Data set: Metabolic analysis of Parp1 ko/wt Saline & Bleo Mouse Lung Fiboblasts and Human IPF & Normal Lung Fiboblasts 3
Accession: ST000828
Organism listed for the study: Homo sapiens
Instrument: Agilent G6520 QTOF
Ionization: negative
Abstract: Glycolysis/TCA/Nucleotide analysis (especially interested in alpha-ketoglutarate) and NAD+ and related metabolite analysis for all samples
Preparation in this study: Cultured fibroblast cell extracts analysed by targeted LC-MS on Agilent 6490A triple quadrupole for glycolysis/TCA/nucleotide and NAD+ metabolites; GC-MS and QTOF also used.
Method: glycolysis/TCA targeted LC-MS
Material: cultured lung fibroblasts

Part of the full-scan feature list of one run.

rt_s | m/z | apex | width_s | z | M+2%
1079 | 722.701 | 1.0e3 | 13 | - | -
1079 | 408.798 | 8.3e2 | 14 | - | -
1080 | 334.858 | 1.5e3 | 15 | - | -
1080 | 570.792 | 1.1e3 | 15 | - | -
1080 | 412.878 | 1.1e3 | 15 | - | -
1080 | 241.215 | 1.0e3 | 11 | - | -
1080 | 744.680 | 8.0e2 | 16 | - | -
1081 | 586.768 | 2.5e3 | 25 | - | -
1081 | 564.786 | 2.5e3 | 20 | - | -
1081 | 602.741 | 2.0e3 | 26 | - | -
1081 | 684.737 | 1.1e3 | 14 | - | -
1081 | 292.860 | 1.0e3 | 13 | - | -
1081 | 706.725 | 9.8e2 | 23 | - | -
1081 | 266.969 | 7.8e2 | 10 | - | -
1082 | 234.907 | 3.0e3 | 34 | - | -
1082 | 254.913 | 1.9e3 | 14 | - | -
1082 | 372.832 | 1.3e3 | 17 | - | -
1082 | 722.695 | 1.2e3 | 24 | - | -
1082 | 305.042 | 1.1e3 | 29 | - | -
1082 | 492.790 | 7.4e2 | 24 | - | -
1083 | 548.810 | 1.5e3 | 24 | - | -
1083 | 700.714 | 1.4e3 | 21 | - | -
1083 | 608.746 | 1.2e3 | 21 | - | -
1083 | 306.832 | 1.1e3 | 24 | - | -
1083 | 857.965 | 8.0e2 | 6 | - | -
1083 | 158.925 | 7.7e2 | 28 | - | -
1084 | 236.900 | 2.3e3 | 23 | - | -
1084 | 508.761 | 1.2e3 | 20 | - | -
1084 | 290.864 | 1.0e3 | 30 | - | -
1084 | 626.699 | 8.4e2 | 15 | - | -
1084 | 604.740 | 7.4e2 | 7 | - | -
1084 | 308.827 | 7.3e2 | 14 | - | -
1085 | 332.873 | 1.2e3 | 21 | - | -
1085 | 626.709 | 8.4e2 | 26 | - | -
1085 | 470.806 | 7.8e2 | 7 | - | -
1086 | 504.765 | 2.3e3 | 29 | - | -
1086 | 760.654 | 1.1e3 | 25 | - | -
1087 | 428.850 | 2.8e3 | 24 | - | -
1087 | 722.702 | 1.6e3 | 10 | - | -
1087 | 588.743 | 1.0e3 | 21 | - | -
1087 | 562.722 | 8.2e2 | 27 | - | -
1087 | 506.760 | 8.0e2 | 18 | - | -
1088 | 558.062 | 3.0e3 | 40 | - | -
1088 | 640.697 | 1.1e3 | 23 | - | -
1088 | 134.928 | 1.1e3 | 5 | - | -
1088 | 490.780 | 7.3e2 | 5 | - | -
1089 | 229.011 | 2.8e3 | 61 | - | -
1089 | 172.899 | 1.6e3 | 38 | - | -
1089 | 156.933 | 1.6e3 | 6 | - | -
1089 | 370.833 | 1.4e3 | 26 | - | -
1089 | 196.930 | 1.3e3 | 20 | - | -
1089 | 738.676 | 9.8e2 | 16 | - | -
1089 | 410.808 | 7.6e2 | 15 | - | -
1090 | 350.827 | 1.8e3 | 26 | - | -
1090 | 212.902 | 1.0e3 | 22 | - | -
1090 | 506.766 | 9.0e2 | 22 | - | -
1091 | 171.137 | 9.1e2 | 13 | - | -
1092 | 236.023 | 1.3e3 | 7 | - | -
1092 | 442.764 | 1.3e3 | 28 | - | -
1092 | 444.761 | 9.1e2 | 20 | - | -
1093 | 286.833 | 8.6e2 | 25 | - | -
1094 | 435.117 | 3.2e3 | 15 | - | -
1094 | 304.062 | 2.0e3 | 19 | - | -
1094 | 826.402 | 1.7e3 | 13 | - | -
1094 | 842.413 | 9.9e2 | 11 | 1 | -
1094 | 826.726 | 7.9e2 | 13 | - | -
1095 | 991.284 | 3.1e3 | 15 | 1 | -
1095 | 992.084 | 2.4e3 | 15 | - | -
1095 | 121.031 | 9.8e2 | 61 | - | -
1095 | 145.013 | 7.7e2 | 32 | - | -
1096 | 991.885 | 3.4e3 | 15 | - | -
1096 | 1176.231 | 1.7e3 | 12 | 1 | -
1096 | 272.868 | 1.6e3 | 22 | - | -
1096 | 116.971 | 1.4e3 | 37 | - | -
1096 | 968.000 | 1.2e3 | 67 | - | -
1096 | 707.919 | 9.4e2 | 6 | - | -
1096 | 346.799 | 8.8e2 | 10 | - | -
1096 | 581.957 | 8.8e2 | 56 | - | -
1096 | 288.824 | 8.4e2 | 8 | - | -
1097 | 604.068 | 2.8e3 | 11 | 1 | -
1097 | 826.068 | 2.7e3 | 16 | 2 | -
1097 | 588.072 | 2.2e3 | 12 | - | -
1097 | 883.006 | 1.7e3 | 9 | 1 | 36
1097 | 307.080 | 1.4e3 | 10 | - | -
1097 | 999.273 | 1.4e3 | 10 | - | -
1097 | 290.866 | 8.5e2 | 10 | - | -
1097 | 626.036 | 8.4e2 | 13 | - | -
1098 | 135.894 | 1.5e3 | 10 | - | -
1098 | 755.983 | 1.1e3 | 145 | - | -
1098 | 920.949 | 1.0e3 | 14 | - | -
1098 | 999.678 | 1.0e3 | 13 | - | -
1099 | 747.072 | 2.7e3 | 14 | 1 | 33
1099 | 128.034 | 1.6e3 | 31 | - | -
1099 | 999.471 | 1.4e3 | 14 | - | -
1099 | 998.872 | 1.1e3 | 13 | - | -
1099 | 809.003 | 8.1e2 | 14 | - | -
1099 | 856.978 | 8.1e2 | 124 | - | -
1099 | 828.995 | 7.6e2 | 15 | - | -
1099 | 132.899 | 7.4e2 | 12 | - | -
1100 | 769.054 | 2.4e3 | 13 | - | -
1100 | 822.986 | 2.3e3 | 12 | 1 | -
1100 | 825.902 | 1.9e3 | 11 | 3 | -
1100 | 991.092 | 1.5e3 | 15 | - | -
1100 | 844.969 | 1.5e3 | 11 | - | -
1100 | 999.065 | 1.1e3 | 12 | - | -
1100 | 992.488 | 1.1e3 | 11 | - | -
1100 | 707.913 | 8.5e2 | 9 | - | -
1100 | 194.904 | 8.4e2 | 12 | - | -
1100 | 308.074 | 8.1e2 | 23 | - | -
1100 | 771.055 | 7.5e2 | 11 | - | -
1101 | 210.919 | 9.9e2 | 8 | - | -
1101 | 227.200 | 8.6e2 | 26 | - | -
1101 | 116.928 | 7.9e2 | 12 | - | -
1101 | 809.013 | 7.6e2 | 7 | - | -
1102 | 154.941 | 2.7e3 | 9 | - | -
1102 | 307.075 | 1.4e3 | 10 | - | -
1102 | 860.939 | 1.4e3 | 12 | 1 | -
1102 | 615.139 | 1.1e3 | 11 | - | -
1102 | 316.058 | 7.6e2 | 10 | - | -
1102 | 246.888 | 7.5e2 | 7 | - | -
1103 | 272.087 | 2.9e3 | 16 | 1 | -
1103 | 959.982 | 1.3e3 | 41 | - | -
1103 | 693.059 | 1.3e3 | 14 | - | -
1103 | 798.944 | 1.3e3 | 16 | 1 | 80
1103 | 824.981 | 9.2e2 | 14 | - | -
1103 | 193.052 | 7.7e2 | 54 | - | -
1104 | 232.916 | 1.5e3 | 12 | - | -
1104 | 782.967 | 1.5e3 | 13 | 1 | -
1104 | 259.021 | 1.4e3 | 36 | - | -
1104 | 655.107 | 1.4e3 | 9 | 1 | -
1104 | 306.566 | 1.0e3 | 14 | - | -
1104 | 601.318 | 8.1e2 | 14 | - | -
1104 | 338.047 | 7.5e2 | 19 | - | -
1105 | 324.044 | 1.3e3 | 14 | - | -
1105 | 1063.022 | 7.3e2 | 25 | - | -
1105 | 729.000 | 7.2e2 | 22 | - | -
1106 | 136.932 | 1.2e3 | 18 | - | -
1107 | 1050.108 | 1.1e3 | 10 | - | -
1108 | 285.099 | 9.1e2 | 22 | - | -
1109 | 857.966 | 1.1e3 | 7 | - | -
1109 | 1012.154 | 1.1e3 | 12 | 1 | 47
1109 | 176.044 | 8.9e2 | 61 | - | -
1110 | 747.081 | 1.3e3 | 7 | - | -
1110 | 959.972 | 1.0e3 | 10 | - | -
1110 | 974.200 | 8.6e2 | 10 | - | -
1111 | 497.979 | 2.5e3 | 12 | 1 | 21
1111 | 571.909 | 1.3e3 | 6 | - | -
1111 | 533.888 | 7.7e2 | 14 | - | -
1112 | 473.937 | 2.9e3 | 13 | 1 | 50
1112 | 725.101 | 2.5e3 | 8 | 1 | -
1112 | 457.963 | 1.7e3 | 12 | - | -
1112 | 482.004 | 1.0e3 | 15 | - | -
1112 | 571.902 | 9.6e2 | 9 | - | -
1112 | 194.943 | 8.4e2 | 18 | - | -
1112 | 836.991 | 7.5e2 | 11 | - | -
1113 | 763.059 | 2.6e3 | 10 | 1 | -
1113 | 420.005 | 1.7e3 | 16 | - | -
1113 | 535.937 | 8.5e2 | 9 | - | -
1114 | 547.871 | 8.2e2 | 15 | - | -
1114 | 495.923 | 7.9e2 | 11 | - | -
1115 | 511.905 | 1.5e3 | 14 | - | -
1115 | 509.915 | 1.2e3 | 12 | - | -
1116 | 157.121 | 1.6e3 | 24 | - | -
1116 | 470.255 | 7.6e2 | 37 | - | -
1117 | 229.015 | 1.4e3 | 8 | - | -
1117 | 421.998 | 9.9e2 | 14 | - | -
1118 | 116.970 | 1.7e3 | 33 | - | -
1118 | 241.216 | 1.5e3 | 70 | - | -
1118 | 236.862 | 7.6e2 | 11 | - | -
1119 | 232.921 | 1.8e3 | 31 | - | -
1119 | 152.938 | 1.1e3 | 39 | - | -
1119 | 299.007 | 7.9e2 | 11 | - | -
1120 | 247.041 | 3.4e3 | 64 | 1 | -
1120 | 192.901 | 1.1e3 | 31 | - | -
1120 | 284.266 | 1.1e3 | 85 | - | -
1120 | 286.910 | 7.6e2 | 10 | - | -
1120 | 171.135 | 7.4e2 | 29 | - | -
1121 | 188.902 | 9.2e2 | 24 | - | -
1121 | 248.879 | 9.1e2 | 17 | - | -
1123 | 210.915 | 1.3e3 | 30 | - | -
1123 | 143.106 | 8.3e2 | 49 | - | -
1124 | 229.011 | 1.5e3 | 25 | - | -
1124 | 194.948 | 7.5e2 | 11 | - | -
1124 | 171.102 | 7.5e2 | 24 | - | -
1126 | 108.901 | 1.2e3 | 22 | - | -
1126 | 170.905 | 1.1e3 | 10 | - | -
1126 | 208.933 | 1.0e3 | 53 | - | -
1129 | 249.034 | 1.9e3 | 46 | - | -
1129 | 92.927 | 9.2e2 | 53 | - | -
1129 | 193.054 | 8.4e2 | 25 | - | -
1129 | 142.997 | 7.9e2 | 38 | - | -
1130 | 984.007 | 1.2e3 | 12 | - | -
1131 | 518.880 | 1.2e3 | 15 | - | -
1132 | 520.924 | 1.2e3 | 7 | - | -
1133 | 343.071 | 1.9e3 | 18 | - | -
1133 | 405.996 | 7.3e2 | 12 | - | -
1134 | 498.880 | 9.1e2 | 9 | - | -
1135 | 480.910 | 1.2e3 | 21 | - | -
1135 | 459.930 | 1.2e3 | 11 | - | -
1135 | 289.068 | 9.7e2 | 12 | - | -
1135 | 572.814 | 8.5e2 | 11 | - | -
1135 | 608.785 | 7.4e2 | 27 | - | -
1136 | 807.984 | 1.6e3 | 29 | - | -
1136 | 556.892 | 1.2e3 | 19 | - | -
1136 | 210.920 | 1.1e3 | 8 | - | -
1136 | 756.009 | 1.0e3 | 5 | 1 | -
1136 | 1141.024 | 1.0e3 | 13 | 1 | -
1136 | 918.861 | 9.6e2 | 14 | - | -
1136 | 500.914 | 9.4e2 | 10 | - | -
1137 | 1043.128 | 1.6e3 | 11 | 1 | -
1137 | 466.995 | 1.4e3 | 18 | - | -
1137 | 520.919 | 1.2e3 | 17 | - | -
1137 | 866.913 | 1.0e3 | 14 | - | -
1137 | 423.966 | 9.8e2 | 20 | - | -
1137 | 421.977 | 9.6e2 | 14 | - | -
1137 | 718.068 | 9.6e2 | 12 | - | -
1137 | 904.880 | 9.1e2 | 16 | - | -
1138 | 808.959 | 2.9e3 | 16 | 1 | 29
1138 | 444.947 | 2.2e3 | 13 | - | -
1138 | 425.009 | 1.9e3 | 17 | - | -
1138 | 534.854 | 1.9e3 | 23 | - | -
1138 | 792.985 | 1.8e3 | 13 | - | -
1138 | 267.073 | 1.7e3 | 19 | - | -
1138 | 1156.999 | 1.5e3 | 12 | 1 | 42
1138 | 882.885 | 1.4e3 | 16 | - | -
1138 | 1103.069 | 1.2e3 | 10 | 1 | -
1138 | 830.970 | 1.2e3 | 9 | - | -
1138 | 868.954 | 1.0e3 | 14 | - | -
1138 | 273.038 | 9.3e2 | 8 | - | -
1138 | 578.890 | 9.0e2 | 21 | - | -
1138 | 1065.113 | 7.8e2 | 13 | - | -
1139 | 404.996 | 3.2e3 | 19 | - | -
1139 | 1081.086 | 2.8e3 | 10 | 1 | 23
1139 | 1119.044 | 2.5e3 | 12 | 1 | 31
1139 | 406.989 | 2.5e3 | 18 | - | -
1139 | 755.023 | 2.3e3 | 14 | - | -
1139 | 844.926 | 2.3e3 | 11 | 1 | 76
1139 | 828.957 | 1.9e3 | 14 | 1 | -
1139 | 210.999 | 1.5e3 | 15 | - | -
1139 | 772.997 | 1.3e3 | 14 | 1 | -
1139 | 868.941 | 1.1e3 | 8 | - | -
1139 | 920.851 | 1.0e3 | 16 | - | -
1139 | 443.957 | 8.0e2 | 15 | - | -
1140 | 717.065 | 2.5e3 | 14 | - | -
1140 | 445.010 | 2.4e3 | 18 | - | -
1140 | 532.858 | 2.0e3 | 23 | - | -
1140 | 496.888 | 1.7e3 | 20 | - | -
1140 | 390.958 | 1.6e3 | 13 | - | -
1140 | 771.998 | 1.4e3 | 15 | - | -
1140 | 884.881 | 1.1e3 | 14 | - | -
1140 | 500.920 | 1.0e3 | 9 | - | -
1140 | 790.996 | 9.9e2 | 13 | 1 | -
1140 | 570.817 | 7.4e2 | 17 | - | -
1141 | 494.902 | 8.1e2 | 21 | - | -
1142 | 516.886 | 1.3e3 | 23 | - | -
1143 | 843.383 | 1.1e3 | 11 | 2 | -
1143 | 594.850 | 1.0e3 | 22 | - | -
1143 | 136.893 | 7.7e2 | 11 | - | -
1143 | 536.850 | 7.6e2 | 25 | - | -
1143 | 192.900 | 7.3e2 | 5 | - | -
1144 | 188.901 | 8.5e2 | 9 | - | -
1146 | 275.017 | 1.7e3 | 13 | - | -
1147 | 487.284 | 1.1e3 | 47 | - | -
1148 | 249.035 | 1.7e3 | 13 | - | -
1148 | 325.017 | 9.1e2 | 14 | - | -
1148 | 1080.007 | 7.3e2 | 16 | - | -
1149 | 344.036 | 7.9e2 | 13 | - | -
1150 | 194.945 | 8.7e2 | 10 | - | -
1151 | 780.026 | 1.6e3 | 86 | - | -
1151 | 230.913 | 1.2e3 | 29 | - | -
1151 | 188.903 | 1.0e3 | 15 | - | -
1151 | 171.136 | 8.0e2 | 22 | - | -
1151 | 1010.019 | 7.3e2 | 86 | - | -
1153 | 192.902 | 1.1e3 | 9 | - | -
1153 | 248.879 | 9.1e2 | 28 | - | -
1155 | 309.954 | 2.0e3 | 13 | - | -
1155 | 210.915 | 1.6e3 | 24 | - | -
1155 | 176.983 | 1.5e3 | 140 | - | -
1155 | 248.883 | 8.2e2 | 15 | - | -
1156 | 208.934 | 1.0e3 | 11 | - | -
1156 | 742.068 | 1.0e3 | 17 | - | -
1156 | 227.200 | 8.8e2 | 60 | - | -
1156 | 134.940 | 7.3e2 | 12 | - | -
1157 | 662.154 | 1.3e3 | 13 | 1 | -
1157 | 285.100 | 1.0e3 | 40 | - | -
1157 | 982.294 | 8.9e2 | 7 | - | -
1158 | 742.057 | 9.1e2 | 9 | - | -
1158 | 360.868 | 7.2e2 | 7 | - | -
1159 | 87.008 | 1.5e3 | 13 | - | -
1159 | 420.993 | 1.2e3 | 11 | - | -
1159 | 340.863 | 9.9e2 | 11 | - | -
1159 | 326.952 | 8.4e2 | 12 | - | -
1160 | 116.025 | 2.2e3 | 11 | - | -
1160 | 116.970 | 1.4e3 | 45 | - | -
1160 | 147.029 | 1.2e3 | 12 | - | -
1160 | 984.008 | 1.1e3 | 38 | - | -
1160 | 376.839 | 9.6e2 | 14 | - | -
1160 | 496.906 | 8.0e2 | 12 | - | -
1161 | 304.905 | 1.9e3 | 11 | - | -
1161 | 266.932 | 1.7e3 | 13 | - | -
1161 | 213.000 | 1.2e3 | 14 | - | -
1161 | 273.003 | 1.1e3 | 10 | - | -
1161 | 378.836 | 9.6e2 | 13 | - | -
1162 | 85.029 | 2.0e3 | 9 | - | -
1162 | 288.929 | 9.0e2 | 13 | - | -
1163 | 294.988 | 8.5e2 | 17 | - | -
1164 | 286.931 | 1.4e3 | 11 | - | -
1164 | 170.907 | 1.4e3 | 63 | - | -
1164 | 638.960 | 7.3e2 | 12 | - | -
1166 | 740.184 | 2.5e3 | 12 | 1 | 18
1166 | 616.980 | 2.2e3 | 13 | 1 | -
1166 | 778.139 | 1.7e3 | 13 | 1 | -
1167 | 369.589 | 2.1e3 | 11 | 2 | -
1167 | 654.936 | 1.5e3 | 13 | - | -
1167 | 184.984 | 1.2e3 | 12 | - | -
1167 | 816.097 | 1.1e3 | 11 | 1 | 40
1167 | 192.899 | 9.0e2 | 14 | - | -
1167 | 121.033 | 7.2e2 | 11 | - | -
1168 | 261.056 | 9.8e2 | 7 | - | -
1168 | 854.051 | 8.9e2 | 13 | - | -
1169 | 157.122 | 2.0e3 | 105 | - | -
1171 | 208.931 | 1.1e3 | 15 | - | -
1171 | 286.838 | 8.5e2 | 9 | - | -
1172 | 232.921 | 1.8e3 | 33 | - | -
1172 | 270.934 | 1.1e3 | 42 | - | -
1172 | 112.895 | 9.2e2 | 34 | - | -
1172 | 114.980 | 8.4e2 | 35 | - | -
1172 | 194.946 | 7.6e2 | 15 | - | -
1174 | 651.092 | 7.4e2 | 5 | - | -
1176 | 285.097 | 8.7e2 | 11 | - | -
1177 | 171.137 | 8.8e2 | 50 | - | -
1178 | 188.902 | 9.6e2 | 17 | - | -
1179 | 220.887 | 8.0e2 | 69 | - | -
1180 | 651.096 | 1.6e3 | 11 | - | -
1180 | 229.008 | 1.4e3 | 9 | - | -
1180 | 236.861 | 1.3e3 | 48 | - | -
1180 | 689.049 | 1.1e3 | 13 | - | -
1180 | 306.850 | 8.0e2 | 16 | - | -
1181 | 284.268 | 1.1e3 | 9 | - | -
1181 | 285.101 | 9.7e2 | 28 | - | -
1182 | 558.063 | 1.0e3 | 24 | - | -
1183 | 193.052 | 9.6e2 | 27 | - | -
1186 | 284.844 | 9.6e2 | 58 | - | -
1187 | 286.910 | 1.1e3 | 20 | - | -
1187 | 286.840 | 8.1e2 | 15 | - | -
1188 | 116.971 | 1.6e3 | 14 | - | -
1188 | 857.974 | 1.3e3 | 85 | - | -
1188 | 229.011 | 1.1e3 | 74 | - | -
1188 | 208.934 | 1.0e3 | 19 | - | -
1189 | 173.956 | 1.5e3 | 67 | - | -
1190 | 281.248 | 8.5e2 | 33 | - | -
1191 | 959.988 | 2.8e3 | 15 | - | -
1191 | 605.997 | 2.0e3 | 20 | - | -
1191 | 188.903 | 1.4e3 | 23 | - | -
1191 | 1007.993 | 7.9e2 | 22 | - | -
1191 | 134.937 | 7.8e2 | 7 | - | -
1191 | 940.012 | 7.3e2 | 5 | - | -
1192 | 325.018 | 9.8e2 | 8 | - | -
1193 | 136.935 | 1.5e3 | 66 | - | -
1194 | 110.898 | 1.5e3 | 139 | - | -
1194 | 115.073 | 7.6e2 | 9 | - | -
1195 | 230.914 | 1.3e3 | 14 | - | -
1195 | 116.967 | 1.2e3 | 8 | - | -
1195 | 304.775 | 9.7e2 | 24 | - | -
1196 | 192.956 | 3.0e3 | 169 | - | -
1198 | 246.889 | 1.6e3 | 59 | - | -
1198 | 286.910 | 1.2e3 | 14 | - | -
1199 | 94.980 | 1.7e3 | 219 | - | -
1200 | 499.952 | 1.3e3 | 12 | - | -
1200 | 448.002 | 9.5e2 | 12 | - | -
1200 | 248.043 | 7.5e2 | 61 | - | -
1201 | 346.057 | 1.1e3 | 20 | - | -
1202 | 441.038 | 2.3e3 | 13 | - | -
1202 | 537.908 | 2.0e3 | 13 | - | -
1202 | 501.940 | 9.7e2 | 12 | - | -
1202 | 259.017 | 7.7e2 | 7 | - | -
1202 | 402.992 | 7.3e2 | 15 | - | -
1202 | 134.892 | 7.2e2 | 17 | - | -
1203 | 346.053 | 1.1e3 | 15 | - | -
1203 | 478.993 | 8.6e2 | 10 | - | -
1203 | 1005.968 | 8.0e2 | 50 | - | -
1204 | 241.215 | 1.2e3 | 20 | - | -
1205 | 176.044 | 1.0e3 | 32 | - | -
1205 | 539.907 | 9.1e2 | 13 | - | -
1205 | 284.848 | 7.5e2 | 9 | - | -
1206 | 114.979 | 8.1e2 | 60 | - | -
1207 | 206.868 | 9.6e2 | 68 | - | -
1207 | 285.098 | 9.2e2 | 17 | - | -
1208 | 248.880 | 1.1e3 | 24 | - | -
1210 | 168.912 | 1.8e3 | 70 | - | -
1210 | 208.866 | 7.8e2 | 37 | - | -
1211 | 114.925 | 1.2e3 | 89 | - | -
1211 | 194.946 | 8.4e2 | 26 | - | -
1212 | 170.907 | 1.1e3 | 23 | - | -
1212 | 304.775 | 9.9e2 | 13 | - | -
1212 | 112.895 | 9.8e2 | 44 | - | -
1213 | 310.796 | 8.3e2 | 26 | - | -
1213 | 281.249 | 8.0e2 | 37 | - | -
1214 | 134.893 | 7.4e2 | 37 | - | -
1215 | 284.842 | 9.8e2 | 9 | - | -
